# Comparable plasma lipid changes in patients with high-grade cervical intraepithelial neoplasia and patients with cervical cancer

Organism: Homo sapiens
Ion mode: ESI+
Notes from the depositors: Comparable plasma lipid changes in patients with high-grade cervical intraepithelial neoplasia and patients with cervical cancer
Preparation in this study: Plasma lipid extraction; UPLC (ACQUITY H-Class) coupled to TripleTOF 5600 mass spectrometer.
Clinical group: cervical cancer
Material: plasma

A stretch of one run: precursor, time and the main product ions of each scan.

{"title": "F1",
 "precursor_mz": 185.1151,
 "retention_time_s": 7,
 "mass_to_charge": [57.0350, 84.0794, 84.0846, 126.0851, 144.0574, 167.1014, 170.0899, 170.1138, 173.7877, 185.1160],
 "y": [5, 10, 15, 10, 10, 10, 10, 15, 5, 100]}

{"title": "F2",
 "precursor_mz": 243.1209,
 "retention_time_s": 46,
 "mass_to_charge": [57.0732, 113.0594, 159.1152, 187.1435, 187.1512, 243.1201, 243.1245],
 "y": [5, 17, 11, 11, 22, 100, 50]}

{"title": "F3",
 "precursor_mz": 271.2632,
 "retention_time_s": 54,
 "mass_to_charge": [55.0590, 59.9063, 127.0848, 156.0769],
 "y": [50, 50, 100, 50]}

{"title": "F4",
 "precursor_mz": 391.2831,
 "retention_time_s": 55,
 "mass_to_charge": [113.1318, 149.0241, 149.0276, 167.0303, 167.0357, 167.0540, 279.1576, 391.2782],
 "y": [9, 65, 37, 18, 21, 6, 25, 100]}

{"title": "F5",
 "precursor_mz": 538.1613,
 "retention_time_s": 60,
 "mass_to_charge": [88.1132, 281.0472, 283.0428, 505.1002, 521.1148, 538.1591, 538.1689],
 "y": [4, 12, 8, 12, 8, 100, 60]}

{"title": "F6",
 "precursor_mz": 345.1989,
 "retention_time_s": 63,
 "mass_to_charge": [59.0618, 286.1364, 287.1482, 328.0752, 328.1955, 328.2057, 328.2160, 345.1961],
 "y": [28, 11, 17, 17, 5, 11, 11, 100]}

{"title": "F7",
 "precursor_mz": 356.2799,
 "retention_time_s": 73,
 "mass_to_charge": [59.0706, 249.1785, 249.1874, 265.1823, 356.2796],
 "y": [5, 21, 16, 10, 100]}

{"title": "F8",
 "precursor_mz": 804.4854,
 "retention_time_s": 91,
 "mass_to_charge": [177.1076, 742.7802, 787.3106, 787.4534, 804.4780, 804.4860, 804.4940],
 "y": [6, 11, 6, 6, 94, 100, 76]}

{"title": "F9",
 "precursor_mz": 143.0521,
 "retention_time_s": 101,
 "mass_to_charge": [59.0587, 59.0631, 82.9986, 84.0808, 101.0039, 101.1033, 101.1132],
 "y": [64, 64, 100, 100, 64, 100, 100]}

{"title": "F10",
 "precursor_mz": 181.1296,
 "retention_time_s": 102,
 "mass_to_charge": [98.9708, 98.9736, 98.9793, 122.9791, 139.9962, 140.0012, 140.0045, 140.0079],
 "y": [11, 61, 45, 11, 33, 100, 55, 28]}

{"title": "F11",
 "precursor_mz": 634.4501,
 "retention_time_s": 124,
 "mass_to_charge": [177.1059, 195.1032, 572.3397, 572.9077, 574.1055, 617.4127, 632.4838, 634.4432, 634.4539],
 "y": [2, 2, 2, 2, 2, 5, 5, 100, 59]}

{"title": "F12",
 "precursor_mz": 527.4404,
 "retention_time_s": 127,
 "mass_to_charge": [385.2697, 386.2632, 386.2715, 386.2798, 494.3132, 494.3446, 527.4380, 527.4478],
 "y": [15, 31, 38, 38, 15, 23, 100, 84]}

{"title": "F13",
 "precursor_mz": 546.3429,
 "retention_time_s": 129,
 "mass_to_charge": [184.0777, 335.2514, 529.3746, 529.3843, 544.7107, 546.3376],
 "y": [12, 7, 15, 12, 7, 100]}

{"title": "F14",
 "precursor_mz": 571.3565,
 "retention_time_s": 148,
 "mass_to_charge": [554.4293, 571.3571, 571.3638],
 "y": [9, 100, 62]}

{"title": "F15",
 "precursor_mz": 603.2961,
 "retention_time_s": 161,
 "mass_to_charge": [104.1071, 518.3212, 518.3308, 603.2894, 603.2964],
 "y": [5, 22, 22, 45, 100]}

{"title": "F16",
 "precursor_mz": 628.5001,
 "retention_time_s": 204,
 "mass_to_charge": [89.0640, 611.4724, 628.4992, 628.5063],
 "y": [5, 11, 72, 100]}

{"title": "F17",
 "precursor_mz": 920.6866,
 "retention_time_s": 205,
 "mass_to_charge": [721.7649, 766.1199, 903.6636, 917.7810, 918.4061, 920.6768, 920.6939],
 "y": [3, 3, 3, 3, 3, 90, 100]}

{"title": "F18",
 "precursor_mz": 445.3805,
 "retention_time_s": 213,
 "mass_to_charge": [59.0640, 429.0889],
 "y": [100, 51]}

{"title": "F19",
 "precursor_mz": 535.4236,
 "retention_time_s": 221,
 "mass_to_charge": [281.0471, 519.1394, 526.8845, 526.8942, 527.3906, 535.4223],
 "y": [43, 28, 100, 43, 57, 100]}

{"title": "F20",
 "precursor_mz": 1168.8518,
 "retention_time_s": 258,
 "mass_to_charge": [341.3373, 744.4108, 1045.1390, 1168.8414, 1168.8511, 1168.8656],
 "y": [4, 4, 4, 71, 63, 100]}

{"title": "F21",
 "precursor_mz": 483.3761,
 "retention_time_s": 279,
 "mass_to_charge": [466.3524, 466.3799, 474.8424, 474.8548, 474.8671, 474.8763, 475.3506, 475.3629, 483.3748, 483.3811],
 "y": [11, 11, 11, 35, 24, 18, 11, 18, 100, 88]}

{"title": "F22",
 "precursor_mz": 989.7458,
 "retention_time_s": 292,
 "mass_to_charge": [368.2383, 745.7297, 801.2721, 803.6855, 805.9261, 823.6631, 844.6619, 845.7710, 851.8096, 863.7810, 865.7670, 866.6569, 884.1514, 916.1847, 919.4249, 924.6375, 927.8539, 928.2198, 989.7468, 989.7601],
 "y": [4, 4, 4, 4, 4, 4, 4, 4, 4, 4, 4, 4, 4, 4, 4, 4, 9, 4, 100, 45]}

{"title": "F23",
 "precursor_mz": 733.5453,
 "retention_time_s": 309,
 "mass_to_charge": [539.2509, 733.5493],
 "y": [5, 100]}

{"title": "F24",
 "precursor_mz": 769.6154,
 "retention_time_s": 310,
 "mass_to_charge": [591.1500, 769.6155],
 "y": [7, 100]}

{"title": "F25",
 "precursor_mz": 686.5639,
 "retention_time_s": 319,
 "mass_to_charge": [391.2867, 431.0755, 669.5354, 686.5618, 686.5692],
 "y": [10, 10, 10, 100, 85]}

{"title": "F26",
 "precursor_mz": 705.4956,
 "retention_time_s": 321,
 "mass_to_charge": [256.9734, 269.0041, 371.1150, 581.8771, 599.8245, 601.7535, 601.8852, 609.5701, 617.8198, 643.8730, 645.1714, 645.8068, 705.4895, 705.5007],
 "y": [5, 5, 5, 5, 5, 5, 5, 5, 5, 5, 5, 5, 100, 60]}

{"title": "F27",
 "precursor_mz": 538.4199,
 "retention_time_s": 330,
 "mass_to_charge": [283.0502, 505.1007, 521.1218, 521.1605, 538.4120, 538.4186, 538.4252],
 "y": [11, 24, 24, 18, 71, 100, 94]}

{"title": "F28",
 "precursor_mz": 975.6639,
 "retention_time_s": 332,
 "mass_to_charge": [725.7674, 726.8640, 778.8428, 827.7844, 869.9755, 871.9394, 878.0747, 882.5140, 891.1563, 893.8029, 894.9014, 903.8716, 913.8387, 914.0565, 957.9715, 975.6538, 975.6627, 975.6714],
 "y": [8, 8, 8, 8, 8, 8, 8, 8, 8, 8, 8, 8, 8, 8, 17, 75, 91, 100]}

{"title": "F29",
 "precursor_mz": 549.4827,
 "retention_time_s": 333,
 "mass_to_charge": [540.8994, 540.9125, 541.3989, 549.4800],
 "y": [34, 66, 34, 100]}

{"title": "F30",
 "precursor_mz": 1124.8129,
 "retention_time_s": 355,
 "mass_to_charge": [310.2215, 448.2397, 1124.7997, 1124.8092, 1124.8186],
 "y": [5, 5, 100, 95, 70]}

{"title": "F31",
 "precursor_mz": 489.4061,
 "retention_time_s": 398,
 "mass_to_charge": [58.8882, 59.0629, 59.0672, 489.4029, 489.4091],
 "y": [2, 14, 7, 100, 53]}

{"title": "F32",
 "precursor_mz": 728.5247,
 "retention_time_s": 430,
 "mass_to_charge": [726.3116, 728.5217],
 "y": [10, 100]}

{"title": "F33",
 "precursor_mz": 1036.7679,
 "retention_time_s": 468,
 "mass_to_charge": [161.1145, 705.4572, 916.1350, 932.7943, 933.0532, 937.0756, 946.1890, 947.1105, 947.8455, 954.4078, 973.5997, 1033.5344, 1036.7618, 1036.7802],
 "y": [3, 3, 3, 3, 3, 3, 3, 3, 3, 3, 3, 3, 100, 34]}

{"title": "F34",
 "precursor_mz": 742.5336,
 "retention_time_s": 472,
 "mass_to_charge": [59.0589, 698.9015, 704.9318, 730.5110, 730.5530, 742.5241, 742.5319, 742.5396],
 "y": [5, 5, 5, 10, 15, 50, 60, 100]}

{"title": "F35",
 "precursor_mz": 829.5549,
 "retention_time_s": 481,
 "mass_to_charge": [569.5314, 807.5641, 807.5883, 827.0085, 829.5540, 829.5662],
 "y": [6, 6, 10, 7, 94, 100]}

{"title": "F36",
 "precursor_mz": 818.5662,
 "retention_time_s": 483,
 "mass_to_charge": [184.0660, 435.1740, 818.5604, 818.5766],
 "y": [4, 7, 100, 65]}

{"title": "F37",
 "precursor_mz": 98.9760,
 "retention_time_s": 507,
 "mass_to_charge": [54.9880, 54.9922, 54.9964, 58.0683, 72.0566, 96.9947, 98.9750, 98.9792],
 "y": [14, 9, 5, 4, 4, 4, 100, 47]}

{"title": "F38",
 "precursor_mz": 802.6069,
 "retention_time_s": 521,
 "mass_to_charge": [744.5300, 744.5377, 744.5493, 744.5685, 802.5962, 802.6082, 802.6162],
 "y": [64, 80, 77, 48, 81, 76, 100]}

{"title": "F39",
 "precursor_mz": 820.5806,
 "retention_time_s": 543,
 "mass_to_charge": [732.5425, 732.5502, 733.5295, 733.5410, 733.5601, 733.5754, 820.5717, 820.5798, 820.5879],
 "y": [100, 100, 46, 54, 63, 54, 63, 54, 91]}

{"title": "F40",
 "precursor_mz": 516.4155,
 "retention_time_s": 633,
 "mass_to_charge": [143.0133, 144.0204, 329.2177, 330.2054, 330.2182, 330.2259, 516.4160],
 "y": [22, 11, 11, 11, 28, 22, 100]}

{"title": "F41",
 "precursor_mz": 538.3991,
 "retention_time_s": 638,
 "mass_to_charge": [505.0938, 520.4957, 520.5118, 520.5279, 538.3918, 538.3983],
 "y": [13, 18, 18, 18, 100, 91]}

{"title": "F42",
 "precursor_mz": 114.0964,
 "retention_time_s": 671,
 "mass_to_charge": [68.0485, 68.0544, 69.0698, 70.0455, 70.0632, 72.0438, 72.0857, 86.0606, 96.0637],
 "y": [50, 100, 50, 50, 50, 50, 50, 50, 50]}

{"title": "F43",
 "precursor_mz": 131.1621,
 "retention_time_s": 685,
 "mass_to_charge": [55.0815, 57.0748, 58.0761, 58.0891, 61.9336, 71.0506, 73.0667, 74.0944, 74.1005, 75.1012, 88.1134, 89.1136, 131.1601, 131.1633],
 "y": [4, 4, 4, 4, 4, 4, 4, 4, 4, 4, 4, 4, 68, 100]}

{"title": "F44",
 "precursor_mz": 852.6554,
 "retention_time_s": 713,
 "mass_to_charge": [794.5792, 794.5872, 794.5951, 794.6031, 794.6110, 794.6190, 794.6349, 852.6553, 852.6635],
 "y": [52, 41, 77, 74, 77, 74, 28, 100, 61]}

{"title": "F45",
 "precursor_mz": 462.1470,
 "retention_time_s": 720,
 "mass_to_charge": [341.0087, 341.0139, 429.0861, 429.0920, 445.1014, 445.1134, 445.1223, 445.1283, 445.1461, 462.1419, 462.1510],
 "y": [16, 13, 23, 43, 50, 77, 93, 53, 16, 100, 70]}

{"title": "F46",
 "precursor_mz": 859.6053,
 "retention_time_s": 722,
 "mass_to_charge": [427.8261, 801.6011, 859.5932, 859.6015, 859.6139],
 "y": [5, 14, 58, 100, 81]}

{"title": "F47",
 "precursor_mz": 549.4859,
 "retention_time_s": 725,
 "mass_to_charge": [59.0695, 489.2513, 505.9835, 549.4835],
 "y": [6, 11, 11, 100]}

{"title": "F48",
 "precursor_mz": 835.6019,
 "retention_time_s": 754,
 "mass_to_charge": [128.9523, 466.2667, 812.5944, 812.6346, 835.5994, 835.6075],
 "y": [4, 4, 8, 16, 100, 53]}

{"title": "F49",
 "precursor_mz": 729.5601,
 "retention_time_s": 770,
 "mass_to_charge": [337.2568, 338.2643, 338.2721, 393.2905, 588.5629, 729.5518, 729.5632],
 "y": [2, 5, 10, 5, 5, 80, 100]}

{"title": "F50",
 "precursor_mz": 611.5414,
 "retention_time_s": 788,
 "mass_to_charge": [611.1802, 611.1873, 611.1978, 611.4737, 611.4911, 611.5087, 611.5191, 611.5261, 611.5331, 611.5436, 611.5645, 611.5890],
 "y": [23, 14, 11, 11, 11, 14, 32, 46, 66, 100, 34, 11]}

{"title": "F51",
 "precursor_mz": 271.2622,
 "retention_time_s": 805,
 "mass_to_charge": [59.0630, 253.2142, 271.2639],
 "y": [4, 9, 100]}

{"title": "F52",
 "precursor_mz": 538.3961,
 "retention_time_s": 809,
 "mass_to_charge": [281.0449, 282.0501, 283.0523, 417.0267, 505.1068, 521.1215, 538.3954, 538.4020],
 "y": [22, 14, 14, 14, 36, 22, 78, 100]}

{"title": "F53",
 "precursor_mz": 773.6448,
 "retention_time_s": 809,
 "mass_to_charge": [184.0680, 632.5694, 773.6390, 773.6469],
 "y": [6, 19, 76, 100]}

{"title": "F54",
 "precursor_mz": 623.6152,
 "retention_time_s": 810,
 "mass_to_charge": [623.4243, 623.4490, 623.4737, 623.4808, 623.5090, 623.5231, 623.5795, 623.5972, 623.6077, 623.6219, 623.6395, 623.6572, 623.7101, 623.9536],
 "y": [9, 15, 15, 9, 9, 9, 19, 53, 100, 79, 47, 16, 6, 15]}

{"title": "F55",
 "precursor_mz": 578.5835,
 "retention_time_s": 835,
 "mass_to_charge": [301.1389, 560.5743, 578.5767, 578.5903],
 "y": [9, 13, 100, 78]}

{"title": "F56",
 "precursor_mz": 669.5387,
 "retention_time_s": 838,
 "mass_to_charge": [139.9093, 669.5295, 669.5405],
 "y": [5, 67, 100]}

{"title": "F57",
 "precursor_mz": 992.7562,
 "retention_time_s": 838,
 "mass_to_charge": [385.3598, 992.7517, 992.7650],
 "y": [8, 99, 100]}

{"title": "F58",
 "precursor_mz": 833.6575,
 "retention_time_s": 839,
 "mass_to_charge": [149.0190, 775.6451, 816.6279, 833.6451, 833.6573, 833.6696],
 "y": [5, 9, 9, 72, 100, 82]}

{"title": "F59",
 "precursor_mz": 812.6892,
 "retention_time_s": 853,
 "mass_to_charge": [184.0739, 794.6554, 794.6634, 794.6754, 794.6833, 794.6953, 812.6835, 812.6915],
 "y": [16, 16, 16, 28, 40, 24, 100, 63]}

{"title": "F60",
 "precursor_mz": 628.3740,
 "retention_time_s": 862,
 "mass_to_charge": [628.3299, 628.3476, 628.3547, 628.3724, 628.3865, 628.3936, 628.4220, 628.4574, 628.4751, 628.5105, 628.5601, 628.5672, 628.8470],
 "y": [15, 30, 60, 100, 55, 34, 15, 15, 25, 25, 30, 20, 5]}

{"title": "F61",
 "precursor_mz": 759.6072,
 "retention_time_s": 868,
 "mass_to_charge": [339.2813, 420.3223, 618.5934, 618.6285, 759.6069],
 "y": [6, 6, 9, 6, 100]}

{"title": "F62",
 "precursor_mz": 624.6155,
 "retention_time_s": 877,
 "mass_to_charge": [588.5970, 604.5991, 606.5879, 606.5983, 606.6053, 606.6192, 606.6366, 606.6470, 624.6094, 624.6200],
 "y": [23, 19, 38, 71, 85, 94, 19, 14, 100, 76]}

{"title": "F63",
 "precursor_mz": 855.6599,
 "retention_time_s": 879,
 "mass_to_charge": [839.6964, 855.6488, 855.6653],
 "y": [11, 100, 94]}
